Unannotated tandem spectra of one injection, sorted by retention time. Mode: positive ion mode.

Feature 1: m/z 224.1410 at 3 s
79.056|7;
91.055|3;
93.070|29;
97.968|8;
101.950|12;
119.049|5;
121.065|30;
137.964|3;
138.974|4;
141.959|6;
149.906|4;
165.055|100;
166.058|14;
167.915|5;
182.961|3

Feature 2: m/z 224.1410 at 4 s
58.066|4;
79.054|10;
93.070|28;
94.073|4;
97.969|12;
101.950|8;
119.049|4;
121.065|37;
138.973|3;
141.959|5;
165.055|100;
166.059|11;
167.916|7

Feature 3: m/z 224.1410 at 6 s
60.081|4;
79.054|8;
91.054|3;
93.070|39;
97.970|5;
101.951|10;
119.051|5;
121.065|32;
141.960|4;
165.056|100;
166.059|8;
167.914|5

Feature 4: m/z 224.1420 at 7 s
79.055|9;
91.054|3;
93.071|39;
94.074|5;
97.969|11;
101.949|7;
119.048|6;
121.064|36;
137.965|4;
141.956|4;
141.967|3;
149.903|3;
153.910|3;
165.055|100;
166.058|13;
167.913|3;
182.961|5

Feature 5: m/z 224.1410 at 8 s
58.067|4;
79.053|6;
91.054|3;
93.070|31;
97.968|18;
101.950|14;
113.965|3;
119.045|3;
121.065|34;
122.068|4;
138.968|5;
141.960|7;
165.055|100;
166.059|11;
167.913|5;
182.964|4

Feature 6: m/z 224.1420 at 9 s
79.054|8;
93.070|34;
97.969|8;
101.951|11;
121.065|22;
141.961|5;
165.055|100;
166.056|10;
167.917|6;
182.960|5;
190.936|3

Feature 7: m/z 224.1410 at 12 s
58.065|4;
79.054|7;
93.070|35;
94.073|3;
97.969|9;
101.950|8;
113.965|3;
121.066|21;
141.960|6;
165.055|100;
166.059|9;
167.912|8

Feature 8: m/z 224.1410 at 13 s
58.064|4;
79.054|6;
93.070|33;
97.969|9;
101.951|5;
121.065|26;
137.964|4;
165.056|100;
166.059|9;
167.913|3;
182.961|4

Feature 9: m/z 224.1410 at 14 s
60.081|3;
79.054|10;
93.071|41;
94.074|4;
97.971|14;
101.951|9;
119.048|7;
121.065|35;
137.966|3;
138.976|4;
141.958|10;
145.926|3;
165.055|100;
165.912|3;
166.059|11;
167.914|7;
190.928|5

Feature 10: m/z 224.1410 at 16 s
58.066|4;
79.055|8;
91.054|4;
93.071|36;
94.073|3;
97.969|9;
101.950|10;
121.065|28;
122.066|5;
137.965|4;
165.055|100;
166.059|10

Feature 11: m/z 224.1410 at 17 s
79.054|9;
91.053|4;
93.070|33;
97.969|11;
101.951|13;
119.054|3;
121.066|29;
122.069|5;
141.957|9;
165.055|100;
166.059|12;
182.959|3

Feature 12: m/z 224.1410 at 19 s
58.065|3;
79.054|10;
93.070|35;
97.969|11;
101.950|12;
119.051|5;
121.064|27;
141.959|6;
165.055|100;
166.060|9

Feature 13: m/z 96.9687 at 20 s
60.409|28;
80.972|100;
81.276|14

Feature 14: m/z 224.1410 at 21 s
79.054|7;
91.056|4;
93.071|26;
97.970|8;
101.951|10;
119.052|5;
121.066|33;
137.966|4;
165.055|100;
166.057|8;
167.912|5;
182.960|3

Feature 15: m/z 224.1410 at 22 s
79.053|7;
91.057|3;
93.071|32;
94.075|5;
97.969|8;
101.949|12;
119.049|4;
121.064|27;
122.954|3;
138.965|4;
141.935|4;
141.960|4;
163.981|3;
165.055|100;
166.060|8;
166.962|11

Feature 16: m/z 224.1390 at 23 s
79.053|7;
93.071|34;
97.969|10;
101.950|9;
119.049|4;
121.065|24;
122.071|3;
138.968|3;
141.958|4;
165.056|100;
166.061|10;
166.958|8;
167.915|4;
182.906|5;
182.964|3

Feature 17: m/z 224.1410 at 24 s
58.065|4;
79.054|9;
93.071|32;
97.969|6;
119.050|4;
121.066|24;
122.070|7;
141.959|4;
165.055|100;
166.059|12

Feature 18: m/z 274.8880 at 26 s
122.926|100;
124.922|13;
190.913|4;
234.990|21

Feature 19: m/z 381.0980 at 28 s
201.017|100;
203.053|43;
219.025|69

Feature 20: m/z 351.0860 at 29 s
110.059|7;
128.070|15;
130.048|7;
130.087|7;
172.063|6;
174.077|60;
191.098|16;
191.112|7;
194.085|14;
208.061|59;
209.069|8;
228.084|7;
238.071|28;
256.083|34;
269.113|99;
270.118|9;
274.091|6;
281.113|10;
299.124|15;
317.135|100;
318.137|10;
335.144|15

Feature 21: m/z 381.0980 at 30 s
188.034|18;
201.017|100;
219.026|100;
219.040|26;
334.901|26

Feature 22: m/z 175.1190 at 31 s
84.045|33;
129.103|24;
130.050|16;
130.087|4;
158.082|100;
159.085|9

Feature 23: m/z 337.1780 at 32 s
97.029|6;
111.044|7;
114.092|15;
158.082|68;
159.085|6;
175.109|10;
185.092|8;
194.083|9;
208.061|57;
209.063|8;
221.130|6;
226.071|8;
238.071|24;
253.118|83;
254.121|12;
255.131|6;
256.081|25;
265.118|11;
283.129|13;
301.139|100;
302.144|15;
319.150|18

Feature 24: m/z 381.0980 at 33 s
191.951|12;
201.017|73;
203.019|16;
219.028|100;
270.979|11;
298.838|11;
302.963|14;
379.100|14

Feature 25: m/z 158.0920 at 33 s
67.993|7;
72.045|11;
76.999|17;
79.021|7;
84.044|16;
85.029|49;
86.005|15;
87.045|5;
95.015|5;
97.995|53;
98.993|5;
107.001|100;
107.999|13;
108.998|5;
111.092|8;
112.076|17;
116.006|73;
117.005|9;
130.050|12;
130.087|84;
131.091|5;
137.000|4

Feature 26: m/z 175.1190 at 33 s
84.045|31;
97.995|5;
107.001|11;
112.076|4;
116.006|8;
129.103|23;
130.051|15;
130.086|4;
158.082|100;
159.085|10

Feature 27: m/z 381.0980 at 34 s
145.013|18;
163.020|17;
191.953|26;
199.020|21;
201.016|89;
213.048|18;
218.966|21;
219.024|100;
221.028|16;
226.982|44;
241.024|25;
259.049|20;
265.051|15;
270.975|49;
271.999|15;
286.989|22;
287.075|23;
288.984|51;
306.992|34;
307.063|15;
364.126|23;
366.099|19

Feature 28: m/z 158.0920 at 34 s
58.988|5;
67.992|8;
72.044|9;
76.999|17;
79.021|11;
84.046|8;
85.029|21;
86.004|22;
97.995|44;
98.991|8;
107.000|100;
107.998|14;
108.997|5;
111.091|8;
112.075|7;
114.986|10;
116.006|78;
117.003|8;
130.050|9;
130.087|38;
140.072|5;
144.989|6

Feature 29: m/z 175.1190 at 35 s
84.045|32;
97.995|18;
107.000|28;
112.077|4;
116.007|22;
117.007|4;
129.103|20;
130.050|16;
130.092|3;
134.956|4;
137.002|8;
158.082|100;
159.085|9

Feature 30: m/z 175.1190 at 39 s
58.987|5;
67.993|4;
70.065|4;
76.997|11;
79.022|8;
84.045|26;
86.005|11;
97.995|51;
107.001|100;
107.998|6;
108.997|4;
116.005|81;
117.001|3;
129.102|14;
130.051|18;
130.087|4;
134.957|19;
134.979|5;
137.002|19;
158.082|94;
158.114|3;
159.084|14

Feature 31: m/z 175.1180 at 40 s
76.998|7;
79.022|7;
84.045|28;
86.004|12;
97.995|56;
98.993|7;
99.992|5;
107.001|100;
108.001|13;
108.995|8;
116.006|78;
117.003|5;
129.101|15;
130.051|16;
130.090|7;
134.953|16;
137.002|23;
138.003|5;
146.010|7;
149.022|5;
158.081|70;
159.085|7

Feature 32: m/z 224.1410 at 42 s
58.065|3;
60.081|3;
79.054|8;
91.054|3;
93.070|37;
94.073|3;
119.049|3;
121.065|27;
122.069|4;
148.956|4;
150.952|4;
165.055|100;
166.059|7

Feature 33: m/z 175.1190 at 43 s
84.045|34;
129.103|23;
130.050|17;
130.087|4;
158.082|100;
158.118|4;
159.085|9

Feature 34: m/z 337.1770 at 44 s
111.044|7;
114.092|12;
130.051|6;
158.082|65;
159.085|6;
175.108|12;
185.093|6;
194.082|10;
208.061|53;
209.063|6;
221.129|7;
226.071|7;
237.125|6;
238.071|25;
253.119|84;
254.121|14;
256.081|25;
265.119|10;
283.128|16;
301.139|100;
302.142|15;
319.150|18

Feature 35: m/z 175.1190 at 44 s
84.045|34;
97.996|4;
107.000|8;
116.006|7;
129.103|23;
130.050|18;
130.087|5;
158.082|100;
159.085|8

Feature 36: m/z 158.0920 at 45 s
67.992|7;
69.034|7;
72.044|13;
76.998|14;
79.023|9;
84.044|9;
85.029|28;
86.004|19;
97.969|7;
97.995|60;
98.994|8;
99.990|7;
107.001|100;
108.000|11;
111.093|8;
112.076|9;
116.006|72;
117.004|7;
126.067|16;
130.050|13;
130.088|43;
137.004|7

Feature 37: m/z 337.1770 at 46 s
81.033|6;
97.029|6;
114.093|12;
158.083|50;
164.071|6;
175.106|16;
179.965|19;
194.082|7;
208.060|47;
221.131|6;
237.123|6;
238.070|25;
239.142|6;
253.119|77;
254.121|12;
256.080|21;
258.967|8;
265.118|6;
283.133|13;
301.139|100;
302.142|13;
319.149|18

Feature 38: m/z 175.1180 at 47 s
79.022|3;
84.045|31;
85.030|3;
86.005|5;
97.995|18;
99.989|3;
107.001|37;
116.006|32;
129.102|22;
130.052|15;
134.956|9;
137.003|8;
158.082|100;
159.084|10

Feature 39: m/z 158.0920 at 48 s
58.987|10;
67.993|11;
76.998|17;
79.020|7;
84.962|4;
85.029|11;
86.004|19;
90.984|5;
97.969|12;
97.994|49;
98.988|5;
98.995|6;
99.989|12;
107.001|98;
107.999|15;
108.997|6;
116.007|100;
117.006|10;
117.934|5;
118.003|6;
130.050|5;
130.087|19

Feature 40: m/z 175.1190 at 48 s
76.999|9;
79.022|5;
84.045|35;
86.005|7;
96.961|5;
97.995|26;
98.991|4;
107.001|57;
107.999|7;
108.994|5;
116.006|42;
116.970|5;
117.935|4;
117.999|4;
129.102|22;
130.052|21;
130.089|5;
130.106|4;
134.958|13;
137.001|13;
158.082|100;
159.084|14

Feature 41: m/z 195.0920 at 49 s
72.937|5;
79.021|4;
110.073|7;
113.964|12;
114.950|3;
118.925|26;
133.949|44;
134.955|19;
135.045|8;
136.932|4;
138.068|100;
139.069|4;
156.063|3;
171.089|14

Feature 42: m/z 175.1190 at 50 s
77.000|6;
79.021|5;
84.045|23;
86.003|15;
96.960|9;
97.994|31;
98.992|3;
99.990|3;
107.001|67;
107.998|5;
108.995|4;
116.006|55;
117.004|10;
117.935|9;
129.102|22;
130.049|20;
130.083|4;
133.931|4;
134.956|21;
137.003|15;
158.082|100;
159.087|8

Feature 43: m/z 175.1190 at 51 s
76.998|10;
79.023|10;
84.044|37;
85.049|6;
96.961|12;
97.995|58;
107.001|90;
107.999|8;
116.006|72;
117.934|6;
129.103|14;
130.053|14;
130.085|7;
134.952|14;
134.961|13;
134.978|6;
136.993|5;
137.004|18;
138.002|4;
149.024|5;
158.082|100;
159.084|9

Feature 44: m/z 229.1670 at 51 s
61.011|5;
124.078|4;
132.940|7;
134.955|4;
136.932|6;
142.086|30;
150.952|100;
151.954|5;
152.947|14;
158.082|4;
169.904|7;
170.081|5;
180.948|10;
191.957|3;
210.956|6

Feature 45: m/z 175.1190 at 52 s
76.997|16;
79.021|11;
84.044|32;
86.004|11;
96.961|12;
97.994|56;
107.001|100;
107.997|25;
108.995|10;
116.006|91;
116.974|6;
129.103|34;
130.050|12;
130.100|8;
133.923|7;
134.957|39;
137.002|26;
147.038|7;
149.024|6;
158.082|80;
158.960|7;
159.087|13

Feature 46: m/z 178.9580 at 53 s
84.960|17;
86.005|20;
95.973|7;
97.970|100;
97.993|30;
98.962|11;
98.988|8;
100.931|12;
107.000|53;
108.002|8;
113.965|8;
116.006|52;
119.051|9;
120.990|23;
134.957|27;
136.080|7;
137.964|5;
139.001|88;
139.963|6;
140.005|7;
140.999|11;
141.958|26

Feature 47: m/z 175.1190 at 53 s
77.000|9;
79.022|9;
84.045|24;
86.005|15;
96.964|15;
97.995|57;
98.992|7;
107.001|88;
116.006|100;
117.005|14;
117.937|14;
119.048|5;
129.103|25;
130.049|13;
130.087|8;
134.957|29;
137.003|21;
147.048|6;
149.023|9;
158.082|74;
158.959|7;
159.084|7

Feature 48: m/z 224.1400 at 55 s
60.081|5;
62.016|5;
79.022|3;
79.054|7;
93.071|43;
94.072|4;
97.970|7;
101.951|6;
121.066|26;
122.069|4;
133.945|4;
133.955|3;
141.939|4;
141.963|5;
146.998|4;
148.958|8;
153.017|4;
153.913|6;
165.055|100;
166.059|9

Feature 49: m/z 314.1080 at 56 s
97.029|32;
136.063|100;
137.065|7;
143.017|4;
164.057|5;
178.074|5;
179.038|4;
296.082|8

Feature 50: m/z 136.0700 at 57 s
67.988|10;
67.997|14;
76.999|50;
86.004|70;
87.000|11;
93.031|9;
94.042|8;
96.960|41;
97.963|16;
97.994|40;
98.962|100;
98.985|27;
107.001|93;
108.001|17;
108.997|17;
109.052|9;
116.006|86;
116.015|11;
119.037|83;
120.044|11;
121.971|15;
122.038|20

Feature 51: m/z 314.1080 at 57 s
97.030|33;
136.062|100;
137.064|6;
143.016|3;
153.019|7;
164.057|5;
179.039|4;
296.082|7

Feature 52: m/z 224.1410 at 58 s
77.037|4;
79.053|9;
93.070|47;
101.950|6;
119.050|11;
121.066|32;
133.947|4;
136.939|4;
148.956|7;
150.955|4;
165.056|100;
166.060|9;
178.945|3

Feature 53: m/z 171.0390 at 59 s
70.959|4;
71.930|5;
72.937|9;
84.044|7;
89.069|5;
89.940|73;
96.962|100;
97.960|5;
107.013|10;
109.025|8;
109.032|13;
112.957|84;
113.964|7;
125.021|15;
127.038|17;
128.951|55;
129.104|5;
129.951|10;
130.968|95;
131.971|7;
153.020|24;
158.082|22

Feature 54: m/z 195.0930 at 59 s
72.937|8;
79.023|4;
100.916|4;
105.918|5;
110.073|7;
113.964|11;
115.940|11;
118.924|30;
133.949|45;
134.956|22;
135.045|9;
136.932|5;
138.067|100;
139.067|10

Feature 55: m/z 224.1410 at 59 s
60.082|3;
79.056|7;
91.053|4;
93.071|36;
97.971|7;
101.950|4;
119.049|5;
121.065|27;
133.948|4;
146.996|4;
148.958|4;
150.949|5;
153.912|6;
165.055|100;
166.058|7;
168.059|3;
182.943|6

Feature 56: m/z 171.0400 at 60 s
55.934|7;
71.929|12;
72.937|8;
81.032|6;
84.044|8;
89.940|88;
96.962|86;
97.963|16;
107.014|21;
109.027|38;
112.956|87;
113.965|7;
125.022|14;
127.039|39;
128.951|65;
129.102|10;
129.956|6;
130.967|100;
135.008|6;
153.019|57;
154.021|8;
158.081|27

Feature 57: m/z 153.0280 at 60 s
72.937|49;
73.942|3;
79.020|8;
97.030|3;
107.000|9;
111.969|4;
113.964|100;
116.007|3;
125.024|29

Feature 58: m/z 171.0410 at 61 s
71.929|11;
72.937|7;
81.033|13;
84.044|7;
89.073|6;
89.940|94;
96.961|85;
97.962|11;
107.013|25;
109.029|54;
112.956|100;
113.959|13;
114.951|6;
125.024|18;
127.041|32;
128.043|5;
128.951|58;
129.956|6;
130.967|90;
153.019|76;
154.023|9;
158.083|20

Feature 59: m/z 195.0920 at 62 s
72.938|2;
79.022|2;
92.970|1;
105.918|1;
110.074|1;
113.941|1;
113.964|4;
114.947|1;
115.939|2;
118.926|10;
133.949|19;
134.957|9;
135.044|2;
136.926|1;
138.067|29;
139.070|3;
155.974|1;
195.088|100

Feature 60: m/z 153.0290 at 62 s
70.942|3;
71.952|4;
72.937|56;
79.018|9;
107.000|3;
107.010|3;
111.971|7;
113.964|100;
114.968|7;
125.025|13;
137.025|3

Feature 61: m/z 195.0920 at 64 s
72.937|2;
79.019|1;
110.069|1;
113.940|1;
113.963|5;
114.949|1;
115.938|2;
118.926|9;
133.949|15;
134.956|6;
135.045|3;
136.929|2;
138.066|33;
139.069|3;
154.968|1;
195.088|100

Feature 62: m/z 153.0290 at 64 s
70.958|3;
72.937|54;
79.017|10;
97.028|4;
111.970|4;
111.988|3;
113.964|100;
115.965|3;
125.024|37;
137.024|4

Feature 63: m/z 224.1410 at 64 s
79.054|10;
93.070|38;
94.070|5;
97.969|7;
101.949|3;
121.066|33;
122.070|5;
146.999|3;
164.986|5;
165.055|100;
166.059|13;
167.059|4

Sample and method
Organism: Camellia sinensis
Run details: material: green tea
Title: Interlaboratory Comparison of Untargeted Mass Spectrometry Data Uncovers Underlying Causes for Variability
